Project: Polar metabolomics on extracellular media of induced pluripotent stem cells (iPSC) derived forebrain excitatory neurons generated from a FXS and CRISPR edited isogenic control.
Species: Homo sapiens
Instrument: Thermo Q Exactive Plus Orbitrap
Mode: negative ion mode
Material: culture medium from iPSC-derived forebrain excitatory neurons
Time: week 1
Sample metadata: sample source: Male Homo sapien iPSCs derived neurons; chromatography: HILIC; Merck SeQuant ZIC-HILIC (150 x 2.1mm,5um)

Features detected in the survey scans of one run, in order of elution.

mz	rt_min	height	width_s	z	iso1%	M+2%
206.068	1.95	6.9e4	13	-	-	-
72.992	1.95	6.7e4	51	-	-	-
175.025	1.95	6.6e4	22	-	-	-
182.056	1.95	5.7e4	7	-	-	-
147.075	1.95	5.5e4	10	-	-	-
163.070	1.95	5.3e4	7	-	-	-
117.928	1.95	5.1e4	15	-	-	-
173.065	1.95	5.0e4	12	-	-	-
147.019	1.95	4.6e4	6	-	-	-
447.135	1.95	4.5e4	9	1	20	-
85.039	1.95	4.4e4	9	-	-	-
224.068	1.95	3.8e4	4	-	-	-
85.998	1.95	3.7e4	9	-	-	-
242.116	1.95	3.5e4	4	-	-	-
261.111	1.95	3.1e4	4	-	-	-
266.080	1.95	3.0e4	6	-	-	-
292.096	1.95	3.0e4	4	-	-	-
253.217	1.96	1.4e5	10	1	18	6
251.069	1.96	3.2e4	6	-	-	-
251.202	1.98	6.2e4	10	1	15	-
174.030	1.98	5.0e4	14	-	-	-
321.074	1.98	4.9e4	4	-	-	-
279.233	1.98	4.7e4	12	-	-	-
188.046	1.98	4.4e4	6	-	-	-
437.241	1.98	4.1e4	4	-	-	-
255.088	1.98	3.3e4	6	-	-	-
221.068	1.98	3.2e4	12	-	-	-
249.186	1.98	7.8e4	7	1	14	-
252.073	2.00	1.3e5	7	-	-	-
269.131	2.00	1.3e5	9	1	23	-
225.186	2.00	8.0e4	7	-	-	-
107.060	2.00	6.1e4	32	-	-	-
530.103	2.00	4.8e4	4	-	-	-
160.087	2.00	4.3e4	6	-	-	-
239.202	2.00	3.3e4	7	-	-	-
269.212	2.00	7.0e4	10	-	-	-
268.069	2.00	6.2e4	7	-	-	-
611.349	2.00	4.9e4	4	-	-	-
190.081	2.02	5.5e4	14	-	-	-
243.088	2.02	3.6e4	7	-	-	-
269.140	2.05	2.1e5	10	-	-	-
213.186	2.05	1.0e5	9	-	-	-
134.894	2.05	9.8e4	17	-	-	-
233.155	2.05	6.2e4	6	-	-	-
569.057	2.05	1.2e5	6	-	-	-
241.072	2.07	6.7e4	10	-	-	-
108.032	2.09	2.7e5	6	-	-	-
243.100	2.09	2.6e5	4	-	-	-
229.084	2.09	2.3e5	5	-	-	-
78.955	2.09	2.3e5	10	-	-	-
255.100	2.09	2.1e5	2	-	-	-
97.162	2.09	1.5e5	7	-	-	-
266.116	2.09	1.5e5	7	-	-	-
249.089	2.09	1.5e5	5	-	-	-
211.133	2.09	1.4e5	13	-	-	-
367.065	2.09	1.3e5	7	-	-	-
232.084	2.09	1.2e5	3	-	-	-
73.016	2.09	1.2e5	38	-	-	-
268.095	2.09	1.1e5	10	-	-	-
264.100	2.09	1.1e5	20	-	-	-
484.124	2.10	1.7e5	9	-	-	-
679.218	2.10	1.4e5	11	-	-	-
468.804	2.10	1.3e5	6	-	-	-
87.041	2.12	2.6e5	8	-	-	-
78.956	2.12	2.3e5	8	-	-	-
104.141	2.12	1.8e5	10	-	-	-
117.284	2.12	1.5e5	10	-	-	-
236.078	2.12	1.4e5	7	-	-	-
253.145	2.12	1.4e5	7	-	-	-
185.154	2.12	1.2e5	13	-	-	-
490.111	2.12	2.2e5	12	-	-	-
278.116	2.12	1.2e5	10	-	-	-
294.111	2.12	8.0e4	10	-	-	-
472.142	2.15	1.1e5	7	-	-	-
553.114	2.15	1.0e5	11	-	-	-
95.060	2.17	1.1e5	172	-	-	-
88.047	2.17	9.1e4	14	-	-	-
107.036	2.19	1.9e5	6	-	-	-
165.040	2.19	1.7e5	17	-	-	-
220.101	2.19	8.4e4	6	-	-	-
569.057	2.19	1.3e5	16	-	-	-
270.111	2.19	4.2e4	5	-	-	-
454.115	2.22	1.7e5	7	-	-	-
468.447	2.24	1.2e5	6	-	-	-
187.098	2.24	8.7e4	14	-	-	-
166.017	2.24	5.7e4	21	-	-	-
632.200	2.24	4.3e4	4	-	-	-
220.084	2.26	1.0e5	30	-	-	-
281.043	2.26	4.9e4	7	-	-	-
163.070	2.26	4.4e4	13	-	-	-
269.212	2.26	3.8e4	134	-	-	-
257.176	2.26	3.2e4	6	-	-	-
163.076	2.28	2.2e5	9	-	-	-
79.029	2.28	1.4e5	16	-	-	-
107.060	2.28	6.3e4	13	-	-	-
141.091	2.28	6.0e4	16	-	-	-
72.992	2.28	5.6e4	13	-	-	-
160.087	2.28	5.3e4	11	-	-	-
84.044	2.28	5.2e4	22	-	-	-
72.008	2.28	4.9e4	13	-	-	-
